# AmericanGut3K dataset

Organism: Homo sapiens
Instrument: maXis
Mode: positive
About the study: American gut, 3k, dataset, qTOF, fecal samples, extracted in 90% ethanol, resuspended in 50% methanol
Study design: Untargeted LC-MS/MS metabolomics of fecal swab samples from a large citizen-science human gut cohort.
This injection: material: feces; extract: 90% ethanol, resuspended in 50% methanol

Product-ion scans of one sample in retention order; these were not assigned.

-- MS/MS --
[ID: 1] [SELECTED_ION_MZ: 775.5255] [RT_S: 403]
m/z, RelativeIntensity
89.0595, 4
133.0867, 8
199.1282, 3
205.1055, 4
227.1571, 2
227.2011, 100
228.2027, 18
229.1496, 2
253.2193, 4
475.3012, 2
677.4811, 3
772.5318, 3
773.9827, 2
775.5237, 33

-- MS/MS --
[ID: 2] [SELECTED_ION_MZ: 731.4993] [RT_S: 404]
m/z, RelativeIntensity
89.0587, 5
133.0848, 4
177.1137, 2
205.1078, 2
227.2008, 100
228.2033, 14
253.2141, 2
255.2272, 2
728.5038, 3
731.4968, 47

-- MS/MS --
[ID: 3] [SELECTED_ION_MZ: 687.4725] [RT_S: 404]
m/z, RelativeIntensity
133.0865, 3
227.2004, 100
228.2044, 12
253.2194, 3
283.2752, 2
678.4221, 2
684.4854, 3
687.4728, 17

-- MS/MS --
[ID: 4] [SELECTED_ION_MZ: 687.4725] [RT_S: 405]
m/z, RelativeIntensity
133.0854, 3
177.1115, 2
205.1065, 2
227.2009, 100
228.2046, 13
684.4894, 3
687.4709, 36

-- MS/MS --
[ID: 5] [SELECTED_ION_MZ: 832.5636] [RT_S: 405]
m/z, RelativeIntensity
87.0426, 18
89.0586, 17
103.0750, 4
131.0718, 7
133.0847, 6
147.0806, 4
147.1136, 6
159.1120, 7
163.1111, 4
177.1157, 4
227.2014, 100
228.2040, 18
255.2415, 7
315.2552, 5
535.3362, 4
770.4476, 5
777.4450, 4
810.5508, 4
824.1354, 4
828.3956, 4
828.5309, 8
828.5776, 4
829.4686, 5
829.5263, 12
830.4949, 4
830.5862, 6
831.0053, 5
832.5647, 54

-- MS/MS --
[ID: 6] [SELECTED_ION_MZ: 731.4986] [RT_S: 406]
m/z, RelativeIntensity
89.0582, 5
133.0885, 2
177.1081, 2
227.2012, 100
228.2070, 12
253.2157, 2
728.5106, 3
731.4991, 16

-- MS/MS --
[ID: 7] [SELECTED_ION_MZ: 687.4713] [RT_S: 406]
m/z, RelativeIntensity
133.0849, 5
227.2002, 100
228.2036, 18
687.4729, 47

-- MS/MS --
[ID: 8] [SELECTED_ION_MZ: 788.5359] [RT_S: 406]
m/z, RelativeIntensity
81.0684, 5
87.0433, 19
89.0563, 4
107.0869, 3
119.0846, 3
131.0680, 6
133.0888, 4
137.0961, 3
145.0975, 4
219.1237, 3
227.2002, 100
228.2058, 13
229.2078, 4
309.2610, 5
429.2997, 3
430.3142, 4
489.3255, 4
549.3452, 4
607.3880, 3
609.3483, 3
729.4038, 5
730.4022, 4
731.3960, 3
785.4213, 5
785.5001, 8
786.4505, 3
786.5078, 6
788.5352, 73

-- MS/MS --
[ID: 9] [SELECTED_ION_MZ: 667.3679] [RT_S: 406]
m/z, RelativeIntensity
87.0432, 3
89.0584, 6
133.0865, 13
177.1145, 4
227.2016, 98
228.2046, 14
255.2318, 9
283.2628, 4
285.2599, 4
307.2651, 14
325.2730, 29
326.2782, 6
359.2758, 4
367.2619, 5
371.2318, 3
427.2820, 10
487.3021, 9
547.3329, 10
548.3300, 8
605.3685, 6
607.3496, 17
608.3444, 6
651.4744, 7
655.8857, 4
664.3768, 12
664.4403, 10
665.3816, 22
667.3683, 100

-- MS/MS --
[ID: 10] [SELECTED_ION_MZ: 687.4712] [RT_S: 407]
m/z, RelativeIntensity
133.0842, 3
227.2007, 100
228.2039, 12
687.4745, 25

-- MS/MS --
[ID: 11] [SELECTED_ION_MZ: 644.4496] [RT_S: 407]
m/z, RelativeIntensity
89.0577, 2
133.0865, 3
227.2005, 100
228.2031, 15
642.3645, 2
642.4423, 57
644.4501, 5

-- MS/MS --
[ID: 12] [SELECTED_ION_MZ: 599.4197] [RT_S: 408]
m/z, RelativeIntensity
89.0591, 3
133.0850, 3
227.2005, 100
228.2040, 15
255.2334, 4
599.4187, 19

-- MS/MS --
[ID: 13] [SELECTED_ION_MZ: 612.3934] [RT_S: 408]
m/z, RelativeIntensity
89.0577, 8
95.0865, 2
107.0865, 3
133.0848, 7
143.1079, 6
146.1010, 3
171.1354, 5
177.1136, 4
221.1381, 4
227.2000, 100
227.2428, 3
228.2022, 7
237.1379, 3
255.2336, 7
256.2312, 3
271.2429, 3
283.2623, 4
311.1985, 3
325.2730, 4
481.2584, 3
491.2911, 3
545.3351, 3
552.3158, 3
609.3566, 4
609.3987, 7
609.8660, 4
610.3995, 4
612.3992, 40

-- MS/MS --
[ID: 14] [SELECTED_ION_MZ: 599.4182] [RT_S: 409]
m/z, RelativeIntensity
89.0591, 2
227.2005, 100
228.2034, 15
255.2323, 2
553.3964, 3
599.4197, 30

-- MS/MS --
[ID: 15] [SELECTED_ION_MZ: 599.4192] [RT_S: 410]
m/z, RelativeIntensity
133.0843, 3
227.2001, 100
228.2047, 16
255.2299, 3
599.4195, 25

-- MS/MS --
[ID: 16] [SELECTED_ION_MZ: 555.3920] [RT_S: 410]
m/z, RelativeIntensity
89.0574, 4
133.0846, 2
177.1109, 2
227.2008, 100
228.2034, 15
255.2319, 12
509.3690, 3
553.3003, 3
555.3898, 11

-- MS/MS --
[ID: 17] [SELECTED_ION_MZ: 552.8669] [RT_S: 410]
m/z, RelativeIntensity
89.0582, 3
133.0850, 4
227.2008, 100
228.2036, 17
255.2325, 18
256.2336, 3
509.3712, 3

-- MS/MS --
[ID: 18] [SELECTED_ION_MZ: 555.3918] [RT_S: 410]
m/z, RelativeIntensity
133.0852, 3
227.2007, 100
228.2038, 15
255.2307, 8
509.3710, 3
552.8708, 3
553.3026, 3
555.3903, 20

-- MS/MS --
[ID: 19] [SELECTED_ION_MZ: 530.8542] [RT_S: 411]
m/z, RelativeIntensity
85.0995, 3
89.0587, 13
124.0840, 2
133.0840, 10
144.0761, 4
177.1133, 7
211.2067, 2
221.1425, 2
232.1327, 3
255.1951, 2
255.2321, 100
256.2364, 19
257.2326, 2
275.1085, 2
303.1048, 3
377.2139, 3
457.2831, 5
458.2852, 3
522.3425, 7
522.8401, 4
528.8850, 2
529.2998, 55
530.8571, 9

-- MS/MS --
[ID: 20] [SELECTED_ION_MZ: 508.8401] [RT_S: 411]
m/z, RelativeIntensity
89.0588, 7
133.0846, 8
142.0260, 4
177.1110, 4
188.1057, 2
211.2055, 3
227.2001, 41
228.2045, 6
255.2318, 100
256.2343, 20
500.8277, 2
507.2935, 3

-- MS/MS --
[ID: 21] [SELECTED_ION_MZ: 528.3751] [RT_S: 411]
m/z, RelativeIntensity
87.0417, 4
89.0584, 14
103.0410, 2
131.0679, 2
133.0881, 11
177.1122, 12
227.2035, 9
228.2060, 6
255.2315, 100
256.2352, 17
299.2530, 2
303.1109, 3
315.7260, 2
399.2734, 2
417.2358, 3
457.2771, 11
458.2814, 3
519.8587, 4
522.3434, 9
522.8432, 3
525.3011, 3
526.2950, 3
526.3212, 3
526.4215, 2
528.3743, 3

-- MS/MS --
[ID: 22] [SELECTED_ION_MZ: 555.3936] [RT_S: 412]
m/z, RelativeIntensity
133.0878, 2
227.2000, 100
228.2037, 14
255.2309, 7
509.3691, 3
555.3875, 9

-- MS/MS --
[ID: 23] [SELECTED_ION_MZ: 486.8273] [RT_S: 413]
m/z, RelativeIntensity
89.0588, 9
95.0835, 3
109.1004, 2
123.1166, 3
133.0857, 10
166.0865, 2
177.1115, 5
188.1006, 3
210.1160, 3
211.2050, 6
232.1292, 4
255.2321, 100
256.2371, 21
413.2526, 5
478.3125, 7
478.8174, 2
485.2713, 19
486.8298, 4

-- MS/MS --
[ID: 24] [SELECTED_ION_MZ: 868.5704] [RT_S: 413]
m/z, RelativeIntensity
133.0851, 2
255.2310, 9
256.2355, 8
257.2410, 3
639.3587, 2
864.6166, 7
865.6195, 4
866.6215, 1
868.5699, 100

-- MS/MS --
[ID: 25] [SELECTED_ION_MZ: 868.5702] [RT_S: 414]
m/z, RelativeIntensity
255.2328, 8
256.2348, 8
257.2392, 2
639.3584, 1
864.6184, 8
865.6248, 4
868.5700, 100

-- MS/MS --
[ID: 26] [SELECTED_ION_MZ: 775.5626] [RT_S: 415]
m/z, RelativeIntensity
89.0589, 6
133.0857, 7
177.1112, 2
255.2322, 100
256.2356, 18
757.5327, 6
758.5360, 2
775.5627, 23

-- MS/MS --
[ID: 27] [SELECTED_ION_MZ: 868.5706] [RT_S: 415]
m/z, RelativeIntensity
89.0588, 1
255.2325, 9
256.2336, 8
257.2392, 3
639.3581, 2
864.6183, 8
865.6174, 4
868.5706, 100

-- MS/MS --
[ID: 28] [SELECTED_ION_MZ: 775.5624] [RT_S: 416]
m/z, RelativeIntensity
89.0587, 5
133.0856, 6
177.1117, 2
255.2321, 100
256.2354, 17
757.5314, 6
758.5366, 2
775.5620, 23

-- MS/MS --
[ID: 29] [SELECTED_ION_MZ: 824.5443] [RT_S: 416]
m/z, RelativeIntensity
255.2328, 7
256.2359, 6
257.2379, 2
595.3314, 2
820.5910, 6
821.5947, 3
824.5444, 100

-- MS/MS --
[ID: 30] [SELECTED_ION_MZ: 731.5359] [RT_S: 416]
m/z, RelativeIntensity
89.0590, 6
133.0850, 6
177.1122, 2
255.2320, 100
256.2356, 18
257.2379, 2
713.5064, 6
714.5081, 3
731.5347, 18

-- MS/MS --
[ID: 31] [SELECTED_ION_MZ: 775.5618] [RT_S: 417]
m/z, RelativeIntensity
89.0588, 5
133.0853, 7
177.1119, 2
255.2318, 100
256.2355, 17
757.5320, 5
775.5615, 20

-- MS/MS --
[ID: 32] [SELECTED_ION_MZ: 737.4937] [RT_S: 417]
m/z, RelativeIntensity
735.4882, 100
737.4939, 10

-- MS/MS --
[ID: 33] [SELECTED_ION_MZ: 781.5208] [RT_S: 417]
m/z, RelativeIntensity
779.5139, 100
781.5211, 10

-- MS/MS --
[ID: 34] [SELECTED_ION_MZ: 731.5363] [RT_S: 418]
m/z, RelativeIntensity
89.0592, 4
133.0851, 6
177.1126, 2
255.2322, 100
256.2356, 18
713.5050, 11
714.5098, 4
731.5359, 33

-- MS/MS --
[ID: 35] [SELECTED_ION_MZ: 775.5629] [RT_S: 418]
m/z, RelativeIntensity
89.0586, 6
133.0855, 7
255.2324, 100
256.2356, 17
757.5325, 6
775.5620, 22

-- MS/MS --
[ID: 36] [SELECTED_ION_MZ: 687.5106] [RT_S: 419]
m/z, RelativeIntensity
89.0589, 4
133.0856, 5
177.1118, 3
255.2327, 100
256.2357, 17
669.4813, 14
670.4838, 5
687.5103, 30

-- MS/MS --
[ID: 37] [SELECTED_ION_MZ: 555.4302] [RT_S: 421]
m/z, RelativeIntensity
89.0591, 3
133.0851, 3
255.2321, 100
256.2354, 19
537.3997, 17
538.4037, 5
555.4302, 8

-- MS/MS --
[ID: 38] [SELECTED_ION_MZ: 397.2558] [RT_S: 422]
m/z, RelativeIntensity
79.0532, 4
161.1331, 4
184.2129, 2
223.0368, 4
233.0684, 3
247.2031, 2
291.2648, 3
364.2062, 2
397.2590, 100

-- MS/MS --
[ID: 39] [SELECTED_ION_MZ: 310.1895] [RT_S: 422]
m/z, RelativeIntensity
85.0995, 5
152.0597, 6
161.0592, 6
174.0698, 10
189.0421, 5
195.0798, 4
204.1758, 7
205.0922, 8
207.0557, 16
229.2172, 6
233.0676, 10
247.2242, 6
251.0797, 12
255.2297, 22
272.9132, 6
275.0808, 4
277.0956, 9
285.1688, 5
292.1147, 5
295.1084, 4
298.0666, 4
310.1927, 100

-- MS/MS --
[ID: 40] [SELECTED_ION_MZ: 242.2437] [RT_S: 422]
m/z, RelativeIntensity
83.0868, 5
95.0845, 4
121.0977, 5
139.0520, 7
148.0550, 5
207.0613, 6
231.1256, 6
233.2885, 6
242.2472, 100

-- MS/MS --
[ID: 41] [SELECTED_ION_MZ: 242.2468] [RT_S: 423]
m/z, RelativeIntensity
80.0056, 6
85.1012, 4
86.1018, 4
136.9538, 4
162.0845, 5
163.1500, 5
165.0594, 3
191.0738, 4
207.0389, 4
218.1234, 5
242.2494, 100

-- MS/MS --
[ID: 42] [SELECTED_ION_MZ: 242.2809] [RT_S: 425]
m/z, RelativeIntensity
119.0027, 3
126.0419, 2
142.1664, 3
199.1330, 3
206.1958, 2
209.1286, 4
217.7658, 3
222.1392, 4
231.1406, 6
242.2846, 100

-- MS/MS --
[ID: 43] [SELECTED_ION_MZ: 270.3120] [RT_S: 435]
m/z, RelativeIntensity
83.0837, 4
89.0565, 6
209.1940, 4
270.3152, 100

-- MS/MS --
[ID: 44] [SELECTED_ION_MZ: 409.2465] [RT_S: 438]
m/z, RelativeIntensity
81.0679, 10
95.0821, 20
102.0672, 5
119.0870, 6
123.1179, 9
127.1115, 9
135.0037, 9
135.1077, 8
139.0685, 8
165.1721, 12
166.1118, 7
177.1120, 9
199.1731, 10
275.2666, 6
291.2740, 6
335.3362, 8
350.2420, 8
351.1703, 6
363.3160, 5
364.3098, 5
366.3771, 7
381.3300, 6
393.3556, 7
407.2805, 17
407.3743, 6
409.2525, 100

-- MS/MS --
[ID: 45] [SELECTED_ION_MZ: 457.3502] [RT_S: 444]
m/z, RelativeIntensity
95.0876, 1
103.0686, 1
120.9639, 1
121.0151, 1
131.0848, 1
151.0730, 1
155.0224, 2
163.1090, 1
165.0907, 1
168.1060, 2
227.2024, 2
238.0522, 1
261.2229, 1
270.0968, 2
283.2722, 2
307.2658, 5
308.2669, 3
310.2471, 1
337.1874, 2
357.2788, 2
394.3272, 1
400.2780, 1
408.3908, 1
437.3733, 1
438.3713, 1
455.2817, 2
455.3459, 2
457.3512, 100

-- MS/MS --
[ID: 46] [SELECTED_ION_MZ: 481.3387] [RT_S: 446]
m/z, RelativeIntensity
87.0420, 2
89.0587, 15
133.0843, 14
134.0924, 3
152.1703, 2
175.0945, 5
177.1124, 13
221.1363, 7
239.2313, 3
269.2419, 4
283.2629, 100
284.2661, 24
285.2698, 6
309.1951, 3
479.3298, 15

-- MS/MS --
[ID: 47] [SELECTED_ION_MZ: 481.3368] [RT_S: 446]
m/z, RelativeIntensity
87.0435, 3
89.0583, 22
133.0851, 26
155.0996, 2
177.1110, 15
221.1378, 5
239.2382, 4
283.2631, 100
284.2661, 19
479.3325, 4

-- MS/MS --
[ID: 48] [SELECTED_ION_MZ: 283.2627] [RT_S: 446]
m/z, RelativeIntensity
79.0546, 7
83.0833, 11
89.0598, 6
90.0666, 6
97.0642, 5
97.0985, 11
105.0672, 6
108.0888, 6
122.1015, 5
125.0915, 3
133.0870, 6
149.1264, 7
150.1359, 6
151.1091, 6
153.1341, 6
163.1572, 7
167.1446, 8
192.1823, 5
208.1751, 10
213.1205, 3
223.0158, 6
227.1992, 4
245.2296, 3
246.2254, 6
264.2290, 11
265.2254, 7
283.2650, 100

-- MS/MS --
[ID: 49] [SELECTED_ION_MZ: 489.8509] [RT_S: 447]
m/z, RelativeIntensity
89.0584, 8
109.0987, 3
133.0850, 15
171.1366, 4
177.1126, 5
199.1316, 2
221.1383, 3
239.2425, 3
283.2634, 100
284.2638, 15
285.2675, 2
370.7306, 2
488.3009, 5

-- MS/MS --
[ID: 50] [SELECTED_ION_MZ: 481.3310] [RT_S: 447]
m/z, RelativeIntensity
89.0584, 14
133.0857, 18
155.0969, 3
177.1110, 13
188.1021, 3
221.1399, 3
239.2356, 5
283.2631, 100
284.2664, 20
285.2691, 3

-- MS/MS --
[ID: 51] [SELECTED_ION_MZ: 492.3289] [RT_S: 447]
m/z, RelativeIntensity
89.0598, 13
131.0720, 2
133.0856, 9
134.0871, 3
166.0892, 3
171.1385, 4
177.1121, 7
232.1257, 3
239.2395, 6
255.2307, 2
283.2632, 100
284.2680, 22
285.2708, 3
